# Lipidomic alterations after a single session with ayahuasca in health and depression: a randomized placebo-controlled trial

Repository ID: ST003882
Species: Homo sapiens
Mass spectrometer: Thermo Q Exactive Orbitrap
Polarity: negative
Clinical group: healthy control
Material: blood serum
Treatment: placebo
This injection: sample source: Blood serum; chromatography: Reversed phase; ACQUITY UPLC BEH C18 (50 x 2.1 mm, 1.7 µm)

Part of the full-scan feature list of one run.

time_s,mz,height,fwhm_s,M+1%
70,111.0200,8.0e4,50,-
70,198.0747,4.3e5,9,-
70,170.0434,2.5e5,7,-
70,146.9597,1.3e5,11,-
70,188.0460,1.2e5,10,-
70,295.2278,8.6e4,10,-
71,203.0202,2.1e5,10,-
71,196.0590,2.0e5,5,-
71,172.9501,1.0e5,34,-
71,289.9086,9.3e4,50,-
71,174.0883,8.3e4,10,-
72,141.0114,4.1e5,21,-
72,227.0649,3.2e5,10,-
72,189.0129,2.2e5,15,-
72,144.0277,1.7e5,16,-
72,127.0513,1.7e5,7,-
72,407.1872,1.3e5,8,-
72,146.9598,1.3e5,17,-
72,352.9489,1.2e5,64,-
72,131.0825,9.6e4,6,-
72,197.1546,9.2e4,4,-
73,278.0006,2.6e5,63,-
73,410.1619,1.5e5,7,-
73,619.2893,1.2e5,5,-
73,139.0230,9.9e4,12,-
73,230.0393,4.6e5,13,-
73,156.0277,8.4e4,6,-
73,259.1187,8.2e4,24,-
74,348.8756,1.3e5,24,-
74,817.5787,1.0e5,52,-
75,376.8912,1.2e5,63,-
75,125.9000,1.0e5,16,-
75,477.2494,8.4e4,3,-
76,719.3441,3.5e5,5,36
76,722.3185,1.7e5,4,53
76,695.2984,9.2e4,5,-
76,537.3465,7.6e4,19,-
76,301.1293,7.3e4,33,-
76,118.0510,1.3e5,13,-
76,104.0353,9.8e4,12,-
77,316.9243,1.5e5,90,-
77,186.0383,9.9e4,12,-
77,225.1497,9.1e4,4,-
77,223.1704,7.8e4,6,-
78,758.0467,3.7e5,4,45
79,434.8612,3.7e5,64,-
79,755.0717,1.6e5,5,-
79,337.2054,1.2e5,6,-
79,131.0462,1.0e5,14,-
79,161.9939,8.2e4,12,-
79,219.0072,7.3e4,36,-
79,736.1377,1.1e5,6,69
79,214.9685,8.5e4,29,-
80,355.9778,3.9e5,50,-
80,200.0540,7.4e4,13,-
81,203.0284,1.5e5,16,-
82,319.2278,2.4e5,6,-
82,330.9558,1.7e5,49,-
82,140.9129,1.0e5,53,-
82,144.0277,1.9e5,18,-
82,430.8607,1.2e5,32,-
82,136.9360,9.2e4,57,-
82,421.2034,7.4e4,7,-
83,403.0000,1.5e5,10,-
83,142.9751,1.3e5,18,-
83,162.9399,1.2e5,15,-
83,352.9380,1.1e5,15,-
83,424.1775,1.0e5,10,-
84,270.9351,1.9e5,16,-
84,330.9016,1.8e5,24,-
84,230.0282,1.3e5,15,-
84,408.8790,1.1e5,17,-
84,494.9075,8.2e4,10,-
84,390.8688,7.6e4,5,-
85,412.9048,1.9e5,19,-
85,381.2308,8.2e4,4,-
85,343.1761,7.4e4,33,-
85,140.9732,1.7e5,24,-
85,625.1637,1.6e5,4,-
86,238.9940,1.9e5,15,-
86,171.0663,7.5e4,57,-
87,533.2755,7.7e4,4,-
87,689.1765,1.9e5,4,-
87,146.9719,1.4e5,23,-
87,354.2649,1.1e5,4,-
90,753.1896,1.4e5,4,-
90,336.8937,8.3e4,46,-
90,329.1604,7.9e4,35,-
91,316.1166,1.2e5,3,-
91,817.2015,1.1e5,4,-
91,442.8664,1.1e5,22,-
91,413.1967,9.1e4,4,-
92,499.1713,1.7e5,5,-
92,546.2592,1.3e5,39,-
92,172.9502,9.6e4,23,-
92,987.0905,8.5e4,5,65
93,469.1399,4.7e5,4,24
93,141.0112,3.3e5,28,-
93,431.1836,1.4e5,5,-
93,233.9783,1.3e5,59,-
94,346.8786,2.3e5,28,-
94,312.8988,1.9e5,55,-
94,156.9515,1.2e5,104,-
94,114.9363,1.0e5,55,-
94,229.1080,8.2e4,49,-
94,186.1135,8.0e4,47,-
95,225.1860,2.0e5,8,-
95,356.9761,1.3e5,55,-
96,385.9704,1.2e5,48,-
96,249.1495,7.3e4,21,-
96,188.8975,1.5e5,38,-
101,251.1481,8.7e4,19,-
101,442.2655,8.0e4,33,-
102,457.2359,1.9e5,7,35
102,433.9550,1.1e5,50,-
102,372.8656,9.9e4,16,-
102,275.9712,8.5e4,21,-
102,146.0822,7.9e4,4,-
102,220.1190,1.3e5,6,-
102,172.9656,9.1e4,35,-
103,147.9629,1.7e5,51,-
103,572.8050,9.4e4,25,-
103,519.2400,8.3e4,19,-
104,293.8911,3.1e5,59,-
104,146.9599,1.4e5,28,-
104,127.0765,8.1e4,18,-
105,209.9690,4.8e5,52,-
105,311.9015,3.3e5,53,-
105,268.9014,1.7e5,20,-
105,332.8839,1.3e5,62,-
105,130.9922,1.2e5,13,-
105,125.0431,1.1e5,13,-
105,300.9121,9.5e4,24,-
105,396.1460,7.7e4,23,-
105,248.0799,7.5e4,22,-
105,508.8125,7.3e4,30,-
105,315.9271,3.6e5,65,-
105,295.9203,1.5e5,28,-
105,817.2009,1.0e5,7,-
105,270.8985,8.9e4,24,-
105,365.8885,7.6e4,26,-
106,190.8946,1.1e5,43,-
106,443.2604,1.0e5,55,-
106,125.9001,9.3e4,28,-
106,236.9922,8.4e4,58,-
107,292.9459,4.8e5,64,-
107,366.8859,1.8e5,25,-
107,469.8853,1.5e5,15,-
107,393.9042,1.4e5,19,-
107,146.9600,1.3e5,10,-
107,256.9195,9.5e4,47,-
107,293.9454,7.5e4,15,-
107,373.8975,1.4e5,27,-
107,512.8385,1.1e5,21,-
107,236.9530,9.5e4,22,-
107,561.3066,8.4e4,3,-
108,364.8890,3.8e5,47,-
108,433.2353,2.4e5,6,-
108,294.8882,1.9e5,55,-
108,435.8609,1.1e5,27,-
108,470.2790,7.5e4,19,-
108,424.8559,7.5e4,10,-
109,334.8965,1.7e5,41,-
109,218.9633,9.5e4,64,-
109,129.0193,8.4e4,47,-
109,117.0193,7.9e4,25,-
110,469.2839,2.9e5,55,-
110,543.2840,9.2e4,38,-
111,121.9441,3.9e5,54,-
111,203.0232,7.8e4,16,-
112,197.9631,2.0e5,4,-
112,144.0277,1.7e5,19,-
112,396.8764,1.2e5,4,-
113,496.8901,2.1e5,11,-
113,374.9197,1.1e5,4,-
113,415.8867,1.0e5,19,-
113,283.0286,9.7e4,4,-
113,176.9837,8.1e4,12,-
113,478.9339,4.9e5,8,18
113,528.9572,1.9e5,5,-
113,431.2285,1.3e5,12,-
113,600.8742,1.2e5,7,-
113,327.0004,1.2e5,8,-
113,518.8722,1.1e5,6,-
113,176.9293,1.0e5,7,-
113,638.8609,8.0e4,8,-
114,582.9191,4.1e5,6,35
114,118.9695,3.8e5,7,-
114,181.0093,3.6e5,7,-
114,301.2174,3.5e5,6,-
114,364.9511,3.0e5,7,-
114,194.9397,2.7e5,10,-
114,198.9754,2.1e5,7,-
114,256.9579,2.1e5,10,-
114,299.1499,1.5e5,8,-
114,317.1607,1.5e5,5,-
114,359.1709,1.4e5,6,-
114,155.0323,1.4e5,7,-
114,348.9656,1.3e5,4,-
114,337.2359,1.1e5,8,-
